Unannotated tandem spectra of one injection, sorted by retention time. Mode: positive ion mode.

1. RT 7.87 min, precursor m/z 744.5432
{744.5485,100; 89.0641,49; 564.7444,44; 607.3924,41; 226.9452,38; 133.0887,33; 268.8210,33; 501.3323,33; 447.3916,31; 267.0930,29}

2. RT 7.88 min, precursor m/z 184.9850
{95.0507,100; 132.9718,74; 143.9883,69; 161.9656,59; 107.0869,58; 114.9554,46; 117.1377,16}

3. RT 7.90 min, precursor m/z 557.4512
{301.2134,100; 554.4659,31; 554.4174,21; 302.2182,21; 393.7974,17; 285.0161,16; 537.6249,16; 538.4395,16; 555.4922,16; 133.0833,15}

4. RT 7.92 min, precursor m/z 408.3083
{250.1754,100; 221.1734,62; 81.0166,38; 266.1647,36; 164.1031,35; 109.0172,34; 136.0708,33; 150.0871,33; 268.1829,31; 137.0535,30}

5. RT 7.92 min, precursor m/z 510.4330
{493.4155,100; 177.1103,65; 133.0856,59; 469.3700,41; 316.8645,40; 342.8926,38; 384.7338,36; 89.0568,35; 494.4065,33; 152.0589,32}

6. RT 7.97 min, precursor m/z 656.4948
{184.8938,100; 362.9265,100; 365.1264,97; 260.8979,88; 639.5411,86; 249.8651,83; 428.7480,81; 463.7928,81; 302.8188,80; 419.0639,80}

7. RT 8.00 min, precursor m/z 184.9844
{116.9699,100; 179.9879,49; 161.9704,44; 114.9597,40; 169.9179,28}

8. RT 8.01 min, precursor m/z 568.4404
{568.4415,100; 133.0865,52; 359.3225,22; 259.1701,22; 433.9214,21; 250.8717,21; 532.5210,20; 179.1196,19; 177.1086,18; 293.1520,18}

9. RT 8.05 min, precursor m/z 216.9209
{80.9444,100; 90.9769,39; 199.0464,36}

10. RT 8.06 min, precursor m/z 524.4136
{524.4111,100; 283.1782,21; 507.4115,21; 133.0879,21; 338.7346,21; 400.8387,19; 113.1299,19; 479.3959,19; 389.2509,18; 298.9604,18}

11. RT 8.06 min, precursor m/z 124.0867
{124.0855,100; 93.3741,22}

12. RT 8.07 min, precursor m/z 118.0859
{118.0878,100; 118.0627,18}

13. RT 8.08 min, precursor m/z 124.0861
{124.0850,100; 107.0727,23; 83.0567,13}

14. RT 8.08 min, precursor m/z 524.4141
{524.4148,100; 381.3231,66; 133.0913,61; 455.1715,52; 257.2473,48; 310.8422,43; 283.1753,42; 327.7894,41; 480.4086,40; 220.8831,37}

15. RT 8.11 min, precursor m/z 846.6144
{846.6133,100; 838.8362,55; 400.8313,54; 442.7533,54; 205.1171,52; 231.0578,50; 155.1782,48; 207.1087,46; 126.1366,45; 177.1138,44}

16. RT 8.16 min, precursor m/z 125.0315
{125.0337,100; 100.9482,82}

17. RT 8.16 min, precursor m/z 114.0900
{114.0905,100; 94.0455,59; 103.0059,31; 95.3475,4}

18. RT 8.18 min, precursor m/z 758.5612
{758.5562,100; 140.0627,25; 291.8599,24; 492.4388,24; 133.0865,23; 201.1668,23; 175.0956,22; 437.1865,21; 651.8264,21; 460.7653,20}

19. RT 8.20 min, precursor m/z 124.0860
{124.0864,100; 82.0272,18}

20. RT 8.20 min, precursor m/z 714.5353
{714.5355,100; 140.0888,23; 459.3118,21; 205.1026,20; 407.2974,20; 90.9731,19; 402.8203,19; 646.8323,19; 242.8480,18; 585.2861,16}

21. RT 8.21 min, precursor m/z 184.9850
{101.9636,100; 118.9717,50; 179.9802,46; 161.9677,45; 114.9514,42; 179.8869,42; 184.9859,40}

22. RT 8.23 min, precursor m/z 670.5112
{670.5040,100; 87.0459,47; 574.6675,38; 667.4254,38; 296.8640,35; 524.2551,34; 653.4755,33; 273.1905,30; 371.7628,30; 502.9951,30}

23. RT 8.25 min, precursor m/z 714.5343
{714.5341,100; 173.1180,62; 182.1228,52; 476.0913,46; 352.8853,45; 132.9880,41; 179.0932,40; 97.0969,39; 314.8471,38; 423.8680,38}

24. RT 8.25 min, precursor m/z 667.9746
{231.1063,100; 117.0540,89; 101.0982,82; 117.0895,82; 177.1140,82; 90.9882,80; 271.2028,75; 598.7377,75; 331.2066,70; 337.1484,70}

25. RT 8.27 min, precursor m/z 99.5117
{98.0060,100; 97.9489,67}

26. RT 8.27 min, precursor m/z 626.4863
{626.4832,100; 167.1079,29; 88.8880,23; 133.0893,23; 301.1367,21; 384.2154,21; 538.4420,20; 339.2798,20; 346.7947,19; 445.2336,19}

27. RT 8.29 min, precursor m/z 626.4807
{626.4838,100; 623.5141,26; 341.1056,24; 372.2532,24; 623.4833,21; 89.0566,21; 349.1196,20; 177.1085,20; 582.4706,19; 373.1704,18}

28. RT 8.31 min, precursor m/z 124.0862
{124.0859,100; 83.0276,5}

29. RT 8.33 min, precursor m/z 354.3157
{218.9167,100; 331.3014,68; 90.9768,59; 332.3000,53; 145.0999,49; 176.0783,49; 184.8912,48; 211.0931,45; 99.0736,41; 216.9123,38}

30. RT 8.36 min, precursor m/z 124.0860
{124.0860,100; 123.3016,24; 124.0356,21; 124.4078,16}

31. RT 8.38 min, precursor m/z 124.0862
{124.0866,100; 124.0598,45; 124.0397,25; 123.0433,24}

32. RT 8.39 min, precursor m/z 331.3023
{149.0593,100; 331.3016,80; 125.0316,63; 147.0796,46; 225.0445,44; 180.9200,43; 306.9041,43; 162.9044,41; 269.8748,38; 284.8182,35}

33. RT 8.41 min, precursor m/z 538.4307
{538.4291,100; 113.0599,69; 492.5490,45; 210.0803,43; 494.6779,40; 225.1579,38; 294.9279,38; 433.7597,38; 451.2602,37; 510.8134,35}

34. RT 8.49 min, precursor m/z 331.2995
{150.0609,100; 329.2469,67; 273.1607,46; 107.0706,44; 82.9480,39; 264.8239,39; 263.2410,33; 284.8319,33; 184.9101,33; 289.1968,33}

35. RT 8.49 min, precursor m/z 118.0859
{118.0866,100; 118.1471,13}

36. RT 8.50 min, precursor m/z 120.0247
{98.9747,100; 110.0116,93}

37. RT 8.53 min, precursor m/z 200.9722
{161.9696,100; 132.9903,89; 155.9718,89; 142.9336,86; 156.9828,83; 153.9573,76; 158.9728,67; 184.1567,61; 200.9708,57; 160.9844,44}

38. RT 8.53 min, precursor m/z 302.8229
{162.9046,100; 113.0664,58; 285.2683,43; 168.0446,42; 293.2134,39; 261.8900,36; 142.0959,33; 228.8993,33; 279.9046,32; 302.8190,30}

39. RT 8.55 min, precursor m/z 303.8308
{113.0601,100; 162.9048,55; 222.8583,48; 128.9590,47; 184.9049,45; 217.8622,44; 80.9433,43; 269.8688,39; 238.8988,37; 107.0769,36}

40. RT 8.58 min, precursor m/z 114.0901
{114.0896,100; 80.9933,31}

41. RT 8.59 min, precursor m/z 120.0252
{109.5137,100; 108.5197,68; 99.5093,63}

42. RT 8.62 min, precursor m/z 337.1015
{266.1971,100; 337.1029,81; 290.8894,44; 322.8943,43; 200.9497,42; 318.2741,41; 225.1489,38; 135.1123,37; 312.1891,37; 233.9039,32}

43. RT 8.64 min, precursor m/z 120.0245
{120.0212,100; 111.0167,97; 114.9746,92; 104.0517,39}

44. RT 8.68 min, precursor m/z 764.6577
{283.2628,100; 764.6616,76; 255.2314,61; 93.0610,60; 127.1477,49; 728.5010,41; 762.6260,38; 183.1998,37; 280.9027,37; 269.2805,36}

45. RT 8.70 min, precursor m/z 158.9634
{90.9769,100}

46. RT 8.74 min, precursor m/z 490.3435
{361.1947,100; 473.3156,62; 474.3108,33; 418.2543,32; 305.1792,27; 384.7450,27; 164.9202,27; 186.9022,27; 305.1236,25; 118.9715,24}

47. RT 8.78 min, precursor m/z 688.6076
{282.2495,100; 281.2480,77; 284.8192,65; 688.6044,56; 305.2344,49; 386.1945,43; 311.2600,39; 677.5516,38; 213.1639,38; 257.2446,36}

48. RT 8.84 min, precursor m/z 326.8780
{158.9646,100; 176.9739,60; 325.2793,48; 116.9766,46; 158.9354,45; 231.8536,44; 162.9047,43; 238.9142,41; 284.8993,40; 281.9141,38}

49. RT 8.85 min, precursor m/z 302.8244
{302.8260,100; 234.8964,55; 261.9024,52; 301.1431,46; 280.9333,45; 184.8858,40; 281.8971,38; 185.8738,35; 285.1508,35; 284.8156,34}

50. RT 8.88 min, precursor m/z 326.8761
{325.2314,100; 158.9603,81; 210.8765,49; 122.1036,46; 251.0670,44; 90.9787,40; 309.1548,37; 202.8905,36; 184.8884,34; 245.0897,34}

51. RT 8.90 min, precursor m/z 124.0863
{124.0870,100; 123.0963,28; 124.0323,13; 124.1440,9}

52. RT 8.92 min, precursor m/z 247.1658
{124.0878,100; 178.0092,49; 125.0850,40; 247.1681,36; 191.9861,35; 158.9828,34}

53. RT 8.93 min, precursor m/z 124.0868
{124.0863,100; 105.9483,12}

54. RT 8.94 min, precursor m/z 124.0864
{124.0868,100; 102.0002,13}

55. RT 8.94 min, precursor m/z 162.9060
{138.9240,100; 117.9633,94; 84.0561,87}

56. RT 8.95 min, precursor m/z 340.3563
{340.3549,100; 224.9164,41; 88.0764,36; 80.9521,34; 270.9735,27; 337.0277,27; 162.9096,24; 284.8151,24; 242.8508,23; 138.0117,22}

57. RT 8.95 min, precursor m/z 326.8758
{90.9741,100; 279.9019,65; 158.9588,58; 263.8735,54; 267.0965,51; 232.9776,45; 160.9616,44; 210.8851,40; 116.9700,39; 285.9132,37}

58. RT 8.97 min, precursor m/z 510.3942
{510.3976,100; 266.8984,55; 285.8394,55; 80.9450,53; 275.1819,50; 466.3985,48; 508.8075,48; 285.1642,46; 317.9518,46; 382.7593,45}

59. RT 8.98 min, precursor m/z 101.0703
{101.0713,100; 100.9963,23}

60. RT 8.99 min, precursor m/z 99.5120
{99.5075,100}

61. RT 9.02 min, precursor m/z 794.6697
{283.2628,100; 255.2241,66; 115.0792,55; 132.9880,55; 117.0896,50; 173.1545,49; 101.0582,47; 445.7957,46; 186.0906,45; 772.5193,44}

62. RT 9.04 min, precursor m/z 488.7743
{185.8898,100; 469.6924,65; 352.8026,62; 190.9105,57; 454.7381,54; 305.1652,53; 486.3914,52; 287.8356,48; 413.8101,46; 350.8226,44}

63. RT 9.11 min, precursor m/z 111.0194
{100.0137,100; 106.0170,68; 97.1203,46; 100.0296,20}

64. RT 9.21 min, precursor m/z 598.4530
{598.4516,100; 481.7379,58; 158.9616,56; 352.7992,54; 215.1211,51; 239.2397,50; 252.8720,50; 90.9749,48; 261.9040,48; 284.8123,47}

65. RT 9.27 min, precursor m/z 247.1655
{124.0852,100; 80.9527,35; 206.1402,25; 121.0778,19; 175.9676,11}

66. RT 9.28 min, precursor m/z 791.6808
{283.2616,100; 791.6894,63; 117.0905,45; 310.2771,42; 700.4681,40; 217.1350,38; 503.3070,38; 136.1010,37; 640.3063,36; 282.8205,35}

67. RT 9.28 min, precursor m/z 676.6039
{269.2434,100; 297.2864,93; 283.2649,88; 284.2620,80; 676.6128,80; 213.1925,69; 663.4609,63; 175.9465,61; 158.9660,59; 216.9241,58}

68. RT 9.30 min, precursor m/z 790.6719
{309.2786,100; 790.6697,89; 283.2632,87; 310.2784,71; 181.1418,49; 317.2177,47; 678.5630,47; 311.2877,46; 117.0936,45; 175.1322,44}

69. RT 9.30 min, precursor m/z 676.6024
{269.2454,100; 281.2445,83; 674.5858,68; 282.2427,66; 283.2639,51; 336.7352,51; 288.8481,42; 284.3216,37; 227.1966,37; 418.8965,34}

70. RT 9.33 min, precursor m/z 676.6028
{281.2524,100; 674.5922,100; 184.8880,79; 383.4276,65; 614.5660,63; 269.2419,62; 344.2477,62; 117.0902,59; 373.3195,57; 608.8624,55}

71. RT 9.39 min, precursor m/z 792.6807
{309.2737,100; 281.2447,84; 790.6754,79; 792.6865,72; 283.2603,65; 284.2667,65; 161.1188,62; 270.7182,57; 289.2068,57; 446.7152,51}

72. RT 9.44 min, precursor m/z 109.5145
{88.7325,100; 104.4883,20}

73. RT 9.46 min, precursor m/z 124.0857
{124.0875,100; 83.0602,7}

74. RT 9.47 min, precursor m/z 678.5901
{255.2297,100; 678.5824,61; 241.2116,25; 256.2414,20; 216.9326,18; 293.9455,15; 166.0967,15; 389.2432,14; 493.3833,14; 676.5820,14}

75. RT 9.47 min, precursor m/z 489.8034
{216.9209,100; 151.0041,57; 342.0093,51; 149.0148,50; 254.9151,45; 370.8046,45; 348.7889,43; 140.0698,43; 120.9836,42; 337.1845,42}

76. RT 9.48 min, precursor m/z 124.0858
{124.0868,100; 124.0374,14; 124.1130,10; 123.0908,9; 123.0566,8; 123.9624,6; 123.8739,4}

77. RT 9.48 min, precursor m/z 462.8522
{226.9464,100; 297.8198,39; 242.8569,37; 295.0884,35; 320.8719,35; 90.9767,32; 443.7116,31; 184.8829,29; 206.9027,28; 158.9625,26}

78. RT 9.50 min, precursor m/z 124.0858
{124.0857,100; 124.0346,19; 123.9590,11; 123.0938,8}

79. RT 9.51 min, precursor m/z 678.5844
{255.2297,100; 308.8894,49; 256.2419,39; 184.8906,35; 376.2557,35; 310.8340,34; 131.1189,33; 133.0197,33; 342.8657,33; 227.2002,30}

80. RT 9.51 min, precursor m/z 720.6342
{283.2585,100; 254.1945,36; 330.8727,33; 341.2589,32; 554.3790,32; 160.1023,28; 207.1254,28; 383.2599,28; 352.8019,27; 255.2299,26}

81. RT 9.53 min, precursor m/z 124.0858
{124.0859,100; 123.0893,24; 124.0365,11; 124.1126,7}

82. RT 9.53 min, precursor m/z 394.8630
{158.9594,100; 322.2507,94; 149.0216,84; 90.9758,78; 168.0414,64; 179.0765,62; 393.3302,60; 174.0025,55; 261.0224,53; 272.0175,53}

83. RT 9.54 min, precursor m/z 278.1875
{117.0707,100; 204.0411,67; 237.8970,56; 140.0670,48; 237.9431,48; 246.9004,48; 105.0658,41; 80.9489,40; 276.2008,40; 233.1256,38}

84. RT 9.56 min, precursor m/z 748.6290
{281.2483,100; 748.6202,89; 309.2778,80; 745.7299,53; 87.0420,51; 137.1069,51; 297.2678,51; 552.1217,51; 307.2630,50; 386.2400,46}

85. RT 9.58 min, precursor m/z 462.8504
{226.9549,100; 99.1131,62; 190.9024,51; 180.9174,48; 85.0963,48; 284.8184,46; 178.8856,45; 172.9113,44; 418.7751,43; 337.1055,41}

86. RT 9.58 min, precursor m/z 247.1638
{124.0868,100; 125.0872,78; 247.1637,54; 80.9465,53; 100.1131,53; 184.8871,49}

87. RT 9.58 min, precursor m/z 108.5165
{99.5126,100; 87.9999,87}

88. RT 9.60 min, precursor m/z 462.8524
{226.9476,100; 158.9629,54; 90.9767,34; 386.2787,33; 141.1611,32; 244.9462,32; 460.4106,30; 256.9566,28; 227.9494,27; 421.3537,27}

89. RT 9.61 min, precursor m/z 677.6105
{283.2619,100; 675.5657,38; 283.2382,34; 449.3867,26; 508.9814,26; 90.9729,25; 176.1334,25; 285.2744,25; 296.2743,24; 674.3647,23}

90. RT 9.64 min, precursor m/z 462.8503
{226.9517,100; 158.9617,58; 200.9552,30; 327.8714,30; 352.8034,29; 247.9736,27; 441.8332,27; 90.9786,26; 239.1472,24; 191.0313,23}

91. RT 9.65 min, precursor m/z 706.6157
{255.2322,100; 283.2607,95; 706.6252,61; 704.9103,47; 103.0705,45; 269.2415,45; 369.7867,43; 379.0069,41; 233.0199,40; 216.9089,40}

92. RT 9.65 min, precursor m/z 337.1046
{337.1014,100; 302.7978,52; 125.1293,51; 296.1992,47; 249.0297,45; 264.1348,43; 185.8925,41; 335.3033,38}

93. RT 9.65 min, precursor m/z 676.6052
{676.6057,100; 283.2622,74; 255.2317,56; 284.2659,38; 166.1273,26; 670.9620,26; 510.9255,24; 342.7730,23; 270.2537,22; 482.6717,22}

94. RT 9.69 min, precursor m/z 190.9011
{146.9108,100; 158.9876,76; 190.9049,69}

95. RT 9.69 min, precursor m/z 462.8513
{226.9511,100; 158.9664,49; 461.3112,39; 447.4124,37; 326.9417,34; 449.3277,34; 256.9694,31; 294.9413,30; 227.9554,28; 416.6983,28}

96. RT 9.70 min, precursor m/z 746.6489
{309.2767,100; 746.6541,76; 295.2603,41; 281.2483,40; 310.2770,35; 311.2950,34; 138.0932,31; 378.9991,30; 205.0850,29; 312.3012,28}

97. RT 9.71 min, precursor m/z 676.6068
{283.2627,100; 255.2269,35; 269.2448,31; 676.6041,30; 284.2660,24; 256.2325,22; 342.8701,16; 277.7798,14; 173.1151,11; 263.7055,11}

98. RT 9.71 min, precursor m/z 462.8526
{226.9525,100; 85.1036,42; 387.1235,42; 186.1013,39; 90.9775,38; 461.1494,38; 250.8622,32; 158.9653,30; 265.1926,29; 350.8116,29}

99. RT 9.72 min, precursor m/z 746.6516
{309.2783,100; 746.6512,71; 281.2402,46; 612.9319,39; 519.8664,33; 262.1871,30; 173.1178,30; 237.1593,30; 309.1931,30; 397.2928,30}

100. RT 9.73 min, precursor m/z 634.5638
{226.9505,100; 269.2459,80; 634.5654,73; 569.9202,58; 297.2895,55; 561.3530,53; 206.8941,47; 255.2278,45; 262.8990,45; 462.9655,45}

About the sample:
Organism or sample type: Homo sapiens
Instrument: maXis
Study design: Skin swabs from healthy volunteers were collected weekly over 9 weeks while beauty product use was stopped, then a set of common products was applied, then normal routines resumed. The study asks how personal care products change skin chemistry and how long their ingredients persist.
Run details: time: week 0.5; treatment: personal products before study; method: C18 positive ESI, maXis Q-TOF
Study: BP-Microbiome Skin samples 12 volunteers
